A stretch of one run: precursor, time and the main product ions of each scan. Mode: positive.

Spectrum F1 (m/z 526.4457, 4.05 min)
88.1134	52
413.2543	2
413.2787	2
473.4327	5
473.4597	2
491.4335	4
491.4483	2
508.3989	2
526.4464	100

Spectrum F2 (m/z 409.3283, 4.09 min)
71.0863	3
113.1332	4
149.0231	95
150.0264	48
167.0340	15
168.0374	8
262.1508	4
279.1595	6
280.1637	11
392.2878	100
409.3289	47

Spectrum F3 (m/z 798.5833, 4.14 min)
149.0234	14
167.0344	5
184.0733	14
279.1595	7
391.2847	100
408.3098	3
780.5532	76

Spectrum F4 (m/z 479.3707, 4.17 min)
88.1127	100
89.1164	24
151.0744	9
153.0547	26
165.0910	10
265.1788	10
279.1947	11
293.2101	10
307.2258	13
321.2420	10
335.2578	9
391.3184	13
419.3520	69
461.3642	36

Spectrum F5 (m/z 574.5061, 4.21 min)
149.0226	25
205.0860	21
279.1584	54
401.4251	4
419.4220	27
437.4344	67
465.4327	30
521.4469	7
539.4627	27
557.4697	100

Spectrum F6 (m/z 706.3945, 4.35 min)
88.1123	96
184.0702	52
316.1869	36
340.2722	32
413.2703	32
414.2955	91
415.3044	100
428.2768	33
646.1809	61
646.2545	20
646.3137	28
671.5381	97
689.5468	31
704.1631	21

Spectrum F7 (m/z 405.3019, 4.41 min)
57.0725	7
59.0614	7
71.0904	13
113.1332	6
149.0235	32
167.0346	2
237.2177	5
261.1458	5
279.1461	2
283.2727	5
405.3006	100

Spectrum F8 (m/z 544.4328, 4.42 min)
116.0710	8
154.1135	1
165.0900	30
266.1792	2
309.2892	2
429.3722	13
485.2746	2
509.3265	5
509.4042	2
509.4367	2
509.4531	2
526.3345	3
527.4140	4
544.4341	100

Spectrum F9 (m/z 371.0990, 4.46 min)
59.0630	50
101.0621	20
111.0442	35
129.0542	100
147.0655	24
241.1799	25
259.1925	36
266.9979	8
268.9816	12
312.3222	11
326.3374	6
330.3350	6
354.3377	11
355.0631	7

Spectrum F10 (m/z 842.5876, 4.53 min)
184.0736	8
413.2618	1
452.3860	1
659.4699	2
742.5131	1
783.4760	3
824.5785	14
842.5864	100

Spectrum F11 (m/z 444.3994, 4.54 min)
98.0955	2
111.0472	5
129.0530	6
165.0909	2
166.0825	2
174.1454	5
185.1118	3
189.0907	3
311.2911	10
395.3591	3
409.3685	20
427.3116	6
427.3762	45
444.3992	100

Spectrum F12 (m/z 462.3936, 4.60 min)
151.0749	5
164.9888	4
166.0861	5
178.9992	13
189.0917	4
203.1083	8
247.0627	6
261.0790	5
329.1459	5
341.0253	4
427.2513	100
427.3590	6
444.3833	75
462.3934	77

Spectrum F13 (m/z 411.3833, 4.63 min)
67.0606	8
88.1153	12
97.0985	6
109.1004	73
123.1240	3
127.1112	20
133.0986	3
163.1472	5
267.2700	12
338.3379	16
393.3647	12
393.3850	26
394.2888	9
411.3867	100

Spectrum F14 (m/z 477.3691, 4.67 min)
59.0626	4
215.1415	8
223.0522	14
243.1767	6
271.2046	19
279.1142	22
305.0355	14
335.1752	49
361.0962	35
417.1565	100
477.3687	19

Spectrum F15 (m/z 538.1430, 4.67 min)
147.0651	7
207.0313	27
223.0652	55
281.0479	100
297.0868	13
299.0631	19
326.9631	5
341.0163	5
400.9852	10
415.0285	12
503.1110	33
521.1208	87
521.3724	7
538.1494	50

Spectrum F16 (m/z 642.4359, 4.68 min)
119.0835	11
239.2353	5
385.3009	23
453.3662	4
487.3355	5
505.3569	19
512.1953	6
513.1909	18
568.2551	8
569.2610	26
624.3165	5
625.3242	100
625.4058	79
642.4317	58

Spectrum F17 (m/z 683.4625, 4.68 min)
510.1885	9
511.1927	13
566.2510	6
567.2549	12
621.3069	3
622.3169	17
623.3152	100
683.4582	7

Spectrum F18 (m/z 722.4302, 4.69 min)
102.1278	22
509.1852	4
565.2487	2
621.3094	53
722.4250	100

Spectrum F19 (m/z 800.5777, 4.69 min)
184.0725	19
782.5674	100
800.5771	93

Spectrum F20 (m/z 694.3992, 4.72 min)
74.0979	8
509.1846	5
565.2452	3
579.5325	14
621.3082	44
694.3954	100

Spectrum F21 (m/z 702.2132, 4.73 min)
223.0634	13
266.9991	12
281.0508	18
297.0810	9
341.0163	28
355.0690	61
371.0998	58
429.0889	40
445.1178	43
519.1398	4
643.2899	7
644.2945	10
667.1757	12
702.2115	100

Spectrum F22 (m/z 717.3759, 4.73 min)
97.0773	28
184.0720	28
264.2686	2
265.2650	3
519.4843	4
519.5127	2
537.5079	2
621.3260	2
622.3193	2
644.2936	4
699.5589	11
699.5919	4
700.4564	3
717.3775	100

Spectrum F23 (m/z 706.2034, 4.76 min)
283.0515	31
343.0160	42
357.0669	100
359.0684	57
371.1078	32
372.1039	42
373.1014	69
375.1046	42
431.0905	51
432.0778	30
433.0892	35
447.1239	67
449.1095	53
671.1754	33

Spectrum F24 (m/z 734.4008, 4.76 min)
114.0926	4
453.1376	4
509.1930	6
565.2578	5
621.3068	100
734.3910	63

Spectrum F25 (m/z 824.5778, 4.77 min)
184.0733	21
806.5680	100
824.5781	90

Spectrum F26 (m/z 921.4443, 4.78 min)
301.1412	16
643.2906	100
921.4407	62

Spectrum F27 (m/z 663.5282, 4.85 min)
184.0729	27
185.0766	9
186.0770	5
495.2659	1
509.1829	2
510.1954	1
565.2279	1
607.4050	1
621.2904	1
621.3168	2
622.3033	4
663.5358	100

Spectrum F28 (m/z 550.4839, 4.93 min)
88.1132	32
165.0917	12
221.0877	2
317.1093	2
396.4302	2
429.3627	8
490.2503	12
497.4533	2
507.3693	3
507.3942	4
515.4317	5
533.2032	2
533.4639	5
550.4802	100

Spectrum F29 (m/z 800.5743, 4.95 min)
184.0732	16
782.5679	85
800.5775	100

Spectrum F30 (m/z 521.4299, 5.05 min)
59.0632	20
88.1118	3
89.1194	1
102.1304	1
131.1083	1
185.0751	3
444.3643	1
444.3911	1
504.3987	1
504.4209	2
521.4284	100

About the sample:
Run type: standard
Method: QTOF positive mode
Material: pooled human plasma standard
Title: Metabolomics Workbench ST000722 - GNPS - Metabolomics of Diapause in Aedes albopictus
Keywords: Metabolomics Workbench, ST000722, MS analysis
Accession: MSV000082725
